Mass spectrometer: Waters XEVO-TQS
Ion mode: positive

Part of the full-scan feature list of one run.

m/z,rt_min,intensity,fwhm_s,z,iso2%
699.807,6.30,1.3e8,6,-,-
699.871,6.30,1.3e8,6,-,-
699.935,6.30,1.3e8,8,-,-
699.999,6.30,1.3e8,8,-,-
700.063,6.30,1.3e8,8,-,-
700.127,6.30,1.3e8,8,-,-
700.191,6.30,1.3e8,8,-,-
656.850,6.30,1.3e8,8,-,-
744.749,6.30,1.3e8,6,-,-
744.813,6.30,1.3e8,6,-,-
744.877,6.30,1.3e8,6,-,-
744.941,6.30,1.3e8,6,-,-
745.005,6.30,1.3e8,8,-,-
745.133,6.30,1.3e8,6,-,-
745.197,6.30,1.3e8,6,-,-
745.261,6.30,1.3e8,6,-,-
745.325,6.30,1.3e8,6,-,-
745.389,6.30,1.3e8,6,-,-
745.453,6.30,1.3e8,6,-,-
789.497,6.30,1.3e8,8,-,-
655.890,6.30,1.3e8,8,-,-
656.274,6.30,1.3e8,10,-,-
656.402,6.30,1.3e8,8,-,-
656.466,6.30,1.3e8,8,-,-
656.530,6.30,1.3e8,8,-,-
656.594,6.30,1.3e8,8,-,-
655.826,6.30,1.3e8,8,-,-
656.658,6.30,1.3e8,8,-,-
656.082,6.30,1.3e8,10,-,-
656.146,6.30,1.3e8,10,-,-
656.210,6.30,1.3e8,10,-,-
656.018,6.30,1.3e8,10,-,-
655.954,6.30,1.3e8,8,-,-
656.338,6.30,1.3e8,10,-,-
656.786,6.30,1.3e8,8,-,-
656.722,6.30,1.3e8,8,-,-
655.762,6.30,1.3e8,6,-,-
214.752,6.41,1.3e8,10,-,-
214.560,6.41,1.3e8,14,-,-
214.496,6.41,1.3e8,27,-,-
214.432,6.41,1.3e8,29,-,-
214.368,6.41,1.3e8,27,-,-
214.304,6.41,1.3e8,29,-,-
214.240,6.41,1.3e8,29,-,-
214.176,6.41,1.3e8,29,-,-
214.112,6.41,1.3e8,27,-,-
214.048,6.41,1.3e8,27,-,-
213.983,6.41,1.3e8,27,-,-
145.080,6.44,1.3e8,118,-,-
145.144,6.44,1.3e8,96,-,-
145.016,6.44,1.3e8,118,-,-
144.888,6.44,1.3e8,120,-,-
144.824,6.44,1.3e8,118,-,-
144.696,6.44,1.3e8,94,-,-
144.952,6.44,1.3e8,118,-,-
145.208,6.44,1.3e8,94,-,-
145.272,6.44,1.3e8,92,-,-
300.811,6.51,1.3e8,8,-,-
300.107,6.54,1.3e8,8,-,-
300.171,6.54,1.3e8,8,-,-
300.235,6.54,1.3e8,8,-,-
300.299,6.54,1.3e8,8,-,-
300.363,6.54,1.3e8,8,-,-
300.427,6.54,1.3e8,8,-,-
300.491,6.54,1.3e8,8,-,-
300.555,6.54,1.3e8,8,-,-
300.619,6.54,1.3e8,8,-,-
300.683,6.54,1.3e8,8,-,-
300.747,6.54,1.3e8,8,-,-
300.043,6.54,1.3e8,8,-,-
299.979,6.54,1.3e8,8,-,-
299.787,6.54,1.3e8,8,-,-
299.851,6.54,1.3e8,8,-,-
299.915,6.54,1.3e8,8,-,-
214.816,6.58,1.3e8,8,-,-
214.752,6.58,1.3e8,10,-,-
214.688,6.58,1.3e8,10,-,-
214.624,6.58,1.3e8,12,-,-
214.560,6.58,1.3e8,12,-,-
214.496,6.58,1.3e8,27,-,-
214.432,6.58,1.3e8,29,-,-
214.368,6.58,1.3e8,27,-,-
214.304,6.58,1.3e8,29,-,-
214.240,6.58,1.3e8,29,-,-
214.176,6.58,1.3e8,29,-,-
214.112,6.58,1.3e8,27,-,-
214.048,6.58,1.3e8,27,-,-
213.983,6.58,1.3e8,27,-,-
213.919,6.58,1.3e8,24,-,-
213.855,6.58,1.3e8,12,-,-
213.791,6.58,1.3e8,12,-,-
213.727,6.58,1.3e8,10,-,-
214.880,6.58,1.3e8,10,-,-
358.758,6.61,1.3e8,177,-,-
358.822,6.61,1.3e8,179,-,-
358.886,6.61,1.3e8,179,-,-
358.950,6.61,1.3e8,177,-,-
359.014,6.61,1.3e8,177,-,-
359.078,6.61,1.3e8,177,-,-
359.142,6.61,1.3e8,177,-,-
359.270,6.64,1.3e8,175,-,-
358.438,6.64,1.3e8,169,-,-
358.502,6.64,1.3e8,173,-,-
358.566,6.64,1.3e8,175,-,-
358.630,6.64,1.3e8,177,-,-
358.694,6.64,1.3e8,177,-,-
359.206,6.64,1.3e8,177,-,-
359.334,6.64,1.3e8,173,-,-
359.398,6.64,1.3e8,173,-,-
359.462,6.64,1.3e8,171,-,-
359.526,6.64,1.3e8,169,-,-
359.590,6.64,1.3e8,167,-,-
359.654,6.64,1.3e8,165,-,-
360.422,6.64,1.3e8,169,-,-
361.575,6.64,1.3e8,165,-,-
360.486,6.64,1.3e8,169,-,-
360.550,6.64,1.3e8,169,-,-
360.615,6.64,1.3e8,171,-,-
360.679,6.64,1.3e8,173,-,-
360.743,6.64,1.3e8,173,-,-
360.807,6.64,1.3e8,173,-,-
360.871,6.64,1.3e8,173,-,-
360.935,6.64,1.3e8,173,-,-
360.999,6.64,1.3e8,173,-,-
361.127,6.64,1.3e8,171,-,-
361.191,6.64,1.3e8,171,-,-
361.255,6.64,1.3e8,169,-,-
361.319,6.64,1.3e8,169,-,-
361.383,6.64,1.3e8,169,-,-
361.447,6.64,1.3e8,169,-,-
361.511,6.64,1.3e8,165,-,-
361.063,6.64,1.3e8,173,-,-
656.658,6.68,1.3e8,27,-,-
656.722,6.68,1.3e8,27,-,-
568.630,6.71,1.3e8,10,-,-
568.950,6.71,1.3e8,10,-,-
360.358,6.71,1.3e8,163,-,-
655.058,6.71,1.3e8,27,-,-
567.797,6.75,1.3e8,10,-,-
567.862,6.75,1.3e8,10,-,-
567.926,6.75,1.3e8,10,-,-
568.694,6.75,1.3e8,10,-,-
568.758,6.75,1.3e8,10,-,-
568.822,6.75,1.3e8,10,-,-
568.886,6.75,1.3e8,10,-,-
567.990,6.75,1.3e8,10,-,-
568.566,6.75,1.3e8,10,-,-
568.054,6.75,1.3e8,10,-,-
568.118,6.75,1.3e8,10,-,-
568.182,6.75,1.3e8,10,-,-
568.246,6.75,1.3e8,10,-,-
568.310,6.75,1.3e8,10,-,-
568.374,6.75,1.3e8,10,-,-
568.438,6.75,1.3e8,10,-,-
568.502,6.75,1.3e8,10,-,-
520.677,6.75,1.3e8,10,-,-
520.805,6.75,1.3e8,12,-,-
520.869,6.75,1.3e8,12,-,-
520.613,6.75,1.3e8,12,-,-
519.845,6.75,1.3e8,12,-,-
519.909,6.75,1.3e8,12,-,-
519.973,6.75,1.3e8,12,-,-
520.037,6.75,1.3e8,12,-,-
520.101,6.75,1.3e8,12,-,-
520.165,6.75,1.3e8,12,-,-
520.229,6.75,1.3e8,12,-,-
520.293,6.75,1.3e8,12,-,-
520.421,6.75,1.3e8,12,-,-
520.485,6.75,1.3e8,12,-,-
520.549,6.75,1.3e8,12,-,-
520.741,6.78,1.3e8,12,-,-
520.997,6.78,1.3e8,12,-,-
520.357,6.78,1.3e8,12,-,-
358.438,6.95,1.3e8,169,-,-
543.341,6.98,1.3e8,10,-,-
543.405,6.98,1.3e8,8,-,-
521.253,6.98,1.3e8,10,-,-
521.381,6.98,1.3e8,12,-,-
521.445,6.98,1.3e8,8,-,-
521.510,6.98,1.3e8,14,-,-
521.574,6.98,1.3e8,10,-,-
521.638,6.98,1.3e8,10,-,-
521.702,6.98,1.3e8,10,-,-
521.766,6.98,1.3e8,12,-,-
521.894,6.98,1.3e8,14,-,-
272.061,6.98,1.3e8,8,-,-
272.126,6.98,1.3e8,8,-,-
272.190,6.98,1.3e8,8,-,-
272.254,6.98,1.3e8,8,-,-
272.318,6.98,1.3e8,8,-,-
272.382,6.98,1.3e8,8,-,-
272.446,6.98,1.3e8,8,-,-
272.510,6.98,1.3e8,8,-,-
271.933,6.98,1.3e8,8,-,-
495.708,6.98,1.3e8,10,-,-
495.772,6.98,1.3e8,16,-,-
495.836,6.98,1.3e8,16,-,-
495.900,6.98,1.3e8,18,-,-
495.964,6.98,1.3e8,18,-,-
496.028,6.98,1.3e8,18,-,-
